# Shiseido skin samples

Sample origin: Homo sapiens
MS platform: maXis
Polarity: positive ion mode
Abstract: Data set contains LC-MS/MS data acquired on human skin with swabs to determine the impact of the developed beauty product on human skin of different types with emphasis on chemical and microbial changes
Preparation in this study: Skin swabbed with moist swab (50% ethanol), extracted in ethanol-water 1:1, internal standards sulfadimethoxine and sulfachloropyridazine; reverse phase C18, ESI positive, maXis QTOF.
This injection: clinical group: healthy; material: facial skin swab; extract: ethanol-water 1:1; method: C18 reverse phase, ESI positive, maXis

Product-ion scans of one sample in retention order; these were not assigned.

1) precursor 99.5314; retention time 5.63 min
medium [8–33 %]: [79.0182 88.0224 89.0255]
tall [> 33 %]: [97.0289]

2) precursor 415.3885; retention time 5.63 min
medium [8–33 %]: [297.2983]
tall [> 33 %]: [296.2950 415.3881]

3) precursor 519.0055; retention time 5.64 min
medium [8–33 %]: [103.0721 227.2107 251.1505 272.1272 322.3086 393.2316 435.8848 472.8119 489.3001 498.4951 508.0032 516.4917 516.6243]
tall [> 33 %]: [507.5044]

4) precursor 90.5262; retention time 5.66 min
short [≤ 8 %]: [88.5255]
tall [> 33 %]: [79.0172 88.0233]

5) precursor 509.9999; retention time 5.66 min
medium [8–33 %]: [167.9353 324.9003 384.3490 395.9857 397.9035 417.4917 480.4838 481.0397 487.2777 498.4923 500.4948 506.8155 507.9983]
tall [> 33 %]: [507.4992]

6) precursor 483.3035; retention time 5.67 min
medium [8–33 %]: [89.0587 133.0871 194.1202 240.2324 274.8882 293.9048 332.8153 349.1044 368.8877 405.7899 458.8027 481.2928]
tall [> 33 %]: [480.3058 483.2991]

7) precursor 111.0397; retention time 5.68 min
medium [8–33 %]: [79.0185 92.9497 99.0121]
tall [> 33 %]: [86.9988 88.0194 90.0105 91.0278 97.0265]

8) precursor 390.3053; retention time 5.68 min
short [≤ 8 %]: [120.1149 125.0961 242.2439 256.8821 262.9160 271.0391 274.8951 303.0924 334.8677 350.8812 368.8854 370.8860]
medium [8–33 %]: [241.2366]
tall [> 33 %]: [240.2314]

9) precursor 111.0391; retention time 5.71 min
tall [> 33 %]: [88.0259 97.0292]

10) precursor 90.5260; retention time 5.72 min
medium [8–33 %]: [83.8878 90.5228]
tall [> 33 %]: [79.0187 88.0237]

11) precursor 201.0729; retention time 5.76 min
short [≤ 8 %]: [107.0501 142.0212 180.0114 194.9821]
medium [8–33 %]: [158.9735 179.0780 183.9860 191.9433 193.9454]
tall [> 33 %]: [201.0730]

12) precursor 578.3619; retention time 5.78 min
short [≤ 8 %]: [111.0723 117.0960 118.0931 147.1013 189.1032 241.1533 271.1624 436.2111 485.9483 547.0673 560.6221]
medium [8–33 %]: [575.3702 576.3676]
tall [> 33 %]: [578.3636]

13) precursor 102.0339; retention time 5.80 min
short [≤ 8 %]: [87.0980]
tall [> 33 %]: [79.0191 84.9613 88.0233 93.0243]

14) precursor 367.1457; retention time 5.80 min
medium [8–33 %]: [223.1376 241.1494 259.1603 261.1723 262.1859 279.1821 289.1898 298.1992 321.1152 323.2023]
tall [> 33 %]: [243.1630 287.1878 305.1979 367.1481]

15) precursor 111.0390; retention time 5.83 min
tall [> 33 %]: [79.0190 97.0281]

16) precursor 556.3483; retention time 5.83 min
medium [8–33 %]: [246.8943 263.1612 293.2145 353.8608 358.1543 395.7823 401.3108 406.2615 496.8361 498.0690 549.8288 553.2969 554.7230]
tall [> 33 %]: [556.3478]

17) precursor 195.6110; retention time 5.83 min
medium [8–33 %]: [95.0834 109.0776 149.0079 158.9705]
tall [> 33 %]: [133.0874 172.9793 174.9684 176.9795]

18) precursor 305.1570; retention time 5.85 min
short [≤ 8 %]: [91.0544 92.0569 212.2328 220.9045 245.1256 247.1488 258.9113 270.1026 285.1456 288.9306 290.1158 303.1475]
tall [> 33 %]: [305.1562]

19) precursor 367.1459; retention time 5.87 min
medium [8–33 %]: [130.9640 197.9128 248.1053 269.1763 277.0958 279.1808 288.2001 289.2232 302.8804 337.3926 365.2014]
tall [> 33 %]: [243.1662 287.1916 367.1497]

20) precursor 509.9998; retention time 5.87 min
medium [8–33 %]: [89.0659 117.0903 121.1016 165.0999 177.1098 179.1377 213.1819 258.1488 296.2976 436.7976 481.0023 508.0008]
tall [> 33 %]: [498.4880 507.5012]

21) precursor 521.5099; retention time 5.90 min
medium [8–33 %]: [133.0856 250.9459 305.3662 340.9146 345.7852 363.8016 451.4852 454.9306 488.2473 516.5037 518.3275 519.3354]
tall [> 33 %]: [498.4974 507.5005]

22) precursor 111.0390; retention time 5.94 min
tall [> 33 %]: [88.0343 97.0302 100.0281 111.0411]

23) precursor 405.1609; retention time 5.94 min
medium [8–33 %]: [139.0810 196.9127 222.9697 223.9232 233.0700 296.0306 326.8531 360.8352 365.2347 375.8734 387.1636 403.1983]
tall [> 33 %]: [351.1309 405.1645]

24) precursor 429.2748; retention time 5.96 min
medium [8–33 %]: [170.0845 246.0905 310.3633 338.8916 375.2393 391.1955 394.1658 397.4000 407.8259 411.3588]
tall [> 33 %]: [411.1719 411.2646 427.2624 429.2732]

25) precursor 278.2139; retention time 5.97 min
tall [> 33 %]: [129.0909 167.1090 181.1581 213.8803 213.9225 214.9159 230.9297 234.9610 242.9265 248.9433 251.0792 251.1090 251.9086 266.9516]

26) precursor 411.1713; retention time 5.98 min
short [≤ 8 %]: [225.1539 241.1477 243.1613 259.1581 332.2169 332.2777 333.1943 349.2300 375.1990]
medium [8–33 %]: [261.1722 287.1911 331.2135 393.1661]
tall [> 33 %]: [411.1733]

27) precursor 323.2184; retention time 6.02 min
short [≤ 8 %]: [223.2579 251.0784 253.8696 286.8861 299.1584]
medium [8–33 %]: [231.0640 233.0728 277.1003 278.0994 288.2010 295.1046 320.1472 321.2403]
tall [> 33 %]: [323.2187]

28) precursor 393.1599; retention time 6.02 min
medium [8–33 %]: [259.1528 264.9435 288.1865 313.2068 320.1606 361.2224]
tall [> 33 %]: [190.9646 261.1655 279.1841 287.1874 297.2428 331.2142 377.1964 393.1566]

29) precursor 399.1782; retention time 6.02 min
short [≤ 8 %]: [190.0141 227.0635 232.9391 296.2968 303.1583 321.0148 332.8781 372.8747 389.8757 397.3316]
medium [8–33 %]: [239.2364 397.0540 397.2932]
tall [> 33 %]: [399.1789]

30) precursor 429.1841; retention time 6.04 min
short [≤ 8 %]: [266.2653 323.2063 329.8865]
medium [8–33 %]: [241.1546 243.1634 323.3133 324.3142 331.2134 349.2226 412.1687 413.1748]
tall [> 33 %]: [393.1552 411.1727 429.1811]

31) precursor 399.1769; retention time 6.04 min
short [≤ 8 %]: [135.0011 212.1995 241.9416 287.1602 292.8973 298.3440 320.8972 383.3069 385.1652 397.2935]
medium [8–33 %]: [142.9454 299.9075 390.0287]
tall [> 33 %]: [399.1793]

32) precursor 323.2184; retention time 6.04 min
short [≤ 8 %]: [188.9034 207.0575 278.0979 308.8940 321.6895]
medium [8–33 %]: [133.1000 201.0859 272.0657 277.0889 287.1983 302.9001 314.8915 320.7036]
tall [> 33 %]: [323.2188]

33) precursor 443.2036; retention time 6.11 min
short [≤ 8 %]: [261.1707 319.2090 361.2490 363.2507 363.3024 383.1536 419.3338 420.1748 427.8343 438.1925]
medium [8–33 %]: [419.1750 437.1859 441.1772]
tall [> 33 %]: [443.2049]

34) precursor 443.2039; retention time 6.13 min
short [≤ 8 %]: [277.0137 404.8244 412.9957 421.1814 423.2840 428.7826 433.0213]
medium [8–33 %]: [324.3228 363.3070 383.1567 401.1699 419.1743 437.1864]
tall [> 33 %]: [443.2050]

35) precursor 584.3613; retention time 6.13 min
medium [8–33 %]: [133.0867 189.0442 233.0675 255.1224 259.2057 303.2404 309.2787 459.2026 570.6202 581.3715 581.8459 582.4349]
tall [> 33 %]: [251.0796 584.3627]

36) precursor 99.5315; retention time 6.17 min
medium [8–33 %]: [80.9935]
tall [> 33 %]: [79.0186 88.0234 97.0272]

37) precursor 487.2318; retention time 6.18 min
short [≤ 8 %]: [89.0697 93.0687 227.1033 316.3036 351.7521 367.2832 371.8407 381.8511 383.0713 399.2878 407.2742 419.1833 485.2081]
tall [> 33 %]: [487.2325]

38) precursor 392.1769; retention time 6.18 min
medium [8–33 %]: [101.0646 136.9191 154.9264 172.9473 190.9565 208.9602 297.8397 357.1836 372.8867 385.0210 390.2569 392.1766]
tall [> 33 %]: [369.1600 387.1716]

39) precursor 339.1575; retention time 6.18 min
short [≤ 8 %]: [98.9847 160.9518 245.0715 274.8897 294.9030 317.0168 337.1024 337.2368]
medium [8–33 %]: [142.9385 143.0244 205.9154 322.2189]
tall [> 33 %]: [339.1587]

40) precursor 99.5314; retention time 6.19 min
medium [8–33 %]: [79.0193 87.0056 91.0247]
tall [> 33 %]: [88.0245 97.0287]

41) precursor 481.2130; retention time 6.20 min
short [≤ 8 %]: [223.1327 225.1505 243.1616 259.1567 287.1881 376.2435 402.2579 420.2709]
medium [8–33 %]: [261.1730 331.2220 375.2402 401.2571 419.2706]
tall [> 33 %]: [481.2129]

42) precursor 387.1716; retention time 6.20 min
short [≤ 8 %]: [272.2073 295.1443 333.1454 351.1599 369.2093]
medium [8–33 %]: [136.9223 154.9335 172.9438 332.8566 370.1653 371.1586]
tall [> 33 %]: [190.9510 369.1592 387.1701]

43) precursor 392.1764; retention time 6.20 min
medium [8–33 %]: [136.9257 172.9436 210.1056 239.1337 310.9892 329.8968 344.8777 367.9893 388.1786 392.1735]
tall [> 33 %]: [190.9531 369.1606 370.1701 387.1790]

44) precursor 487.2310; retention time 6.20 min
short [≤ 8 %]: [137.0632 187.1519 292.9048 294.9000 363.2490 370.8680 385.8788 391.2052 408.3596 449.8282]
medium [8–33 %]: [233.0715 310.9098 407.3398]
tall [> 33 %]: [487.2286]

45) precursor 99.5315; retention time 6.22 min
short [≤ 8 %]: [81.0058]
medium [8–33 %]: [79.0171 82.0213 94.8744]
tall [> 33 %]: [88.0241 97.0281]

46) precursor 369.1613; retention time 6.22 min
short [≤ 8 %]: [174.9581 210.9478 299.6730 333.1419 349.1719 360.8691]
medium [8–33 %]: [136.9223 154.9322 172.9447 208.9706 322.3132 367.3723]
tall [> 33 %]: [190.9536 369.1606]

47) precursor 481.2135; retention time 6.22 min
short [≤ 8 %]: [225.1513 233.0803 243.1641 261.1736 269.1807 320.9112 420.2709 479.2907]
medium [8–33 %]: [287.1900 331.2121 375.2486 401.2557 419.2686]
tall [> 33 %]: [481.2152]

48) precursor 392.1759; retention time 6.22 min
medium [8–33 %]: [95.0840 97.1007 121.0995 172.9350 209.9711 275.1364 367.8841 369.8839 372.0305 372.8757]
tall [> 33 %]: [190.9508 262.8840 369.1602 387.1647]

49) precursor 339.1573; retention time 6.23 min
medium [8–33 %]: [143.0076 196.8876 220.8698 242.0638 253.9149 260.9425 276.9600 291.9632 299.0570 329.7719 337.1025 337.1639]
tall [> 33 %]: [142.9372 339.1608]

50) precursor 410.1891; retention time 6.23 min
medium [8–33 %]: [113.9658 242.8951 388.9103 389.1827 390.8569 405.1833 408.3842]
tall [> 33 %]: [310.9049 351.1633 369.1609 373.7410 387.1732 390.8879 410.1867]

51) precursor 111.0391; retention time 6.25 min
medium [8–33 %]: [89.0127]
tall [> 33 %]: [79.0163 87.0063 88.0215 100.0341]

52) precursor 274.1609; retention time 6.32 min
short [≤ 8 %]: [145.0184 185.1042 189.0410 207.0565 225.9150 232.1369 239.1444 257.2135 259.0766]
medium [8–33 %]: [183.0761 227.2005 233.0668 251.0806]
tall [> 33 %]: [274.1614]

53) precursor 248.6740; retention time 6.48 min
medium [8–33 %]: [203.9337 214.1584 216.1343 221.1531]
tall [> 33 %]: [155.0112 190.8959 198.1324 207.1393 216.1093 221.1091 231.0970 238.1583 239.9333 240.1721]

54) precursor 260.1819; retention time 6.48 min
medium [8–33 %]: [141.0793 154.0588 167.0983 203.0869 207.1374 211.0373 216.1422 240.1738 248.7258 248.8193 250.2005 254.9863]
tall [> 33 %]: [249.1776 258.1826]

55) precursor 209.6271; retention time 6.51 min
medium [8–33 %]: [85.0987 93.0733 149.0133 151.0440 154.1212 155.9187 180.1076 186.1040 189.2288 191.1747]
tall [> 33 %]: [95.0833 167.0254 189.1149 198.1182]

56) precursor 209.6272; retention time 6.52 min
medium [8–33 %]: [93.0725 110.1017 137.1342 167.0219 175.0469 191.1770 192.1062 193.1880]
tall [> 33 %]: [109.0999 131.0034 149.0123 151.1455 189.1095 198.1184]

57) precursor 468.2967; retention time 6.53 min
medium [8–33 %]: [133.0876 175.0713 240.1149 255.2340 283.1638 283.1843 287.1997 303.8193 360.8657 457.3004 461.9867 465.2863 466.7957]
tall [> 33 %]: [468.2958]

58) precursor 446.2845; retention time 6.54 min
medium [8–33 %]: [215.9213 229.1616 253.9086 254.9177 264.9106 267.8482 304.8992 323.2159 347.1781 351.1988 397.7221 443.7708 444.2766]
tall [> 33 %]: [446.2870]

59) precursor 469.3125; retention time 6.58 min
short [≤ 8 %]: [161.0743 177.1091 228.2043 303.8107 345.3288 354.2096 355.2148 428.1790 466.7635]
medium [8–33 %]: [103.0765 227.2028 299.9027 442.9401]
tall [> 33 %]: [469.3157]

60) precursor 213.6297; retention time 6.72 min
medium [8–33 %]: [149.0437 149.1339]
tall [> 33 %]: [111.0786 131.0008 149.0083 167.0187 172.9603 192.9445 193.1157 193.9464 202.1194 207.0521 207.1354 211.9559]
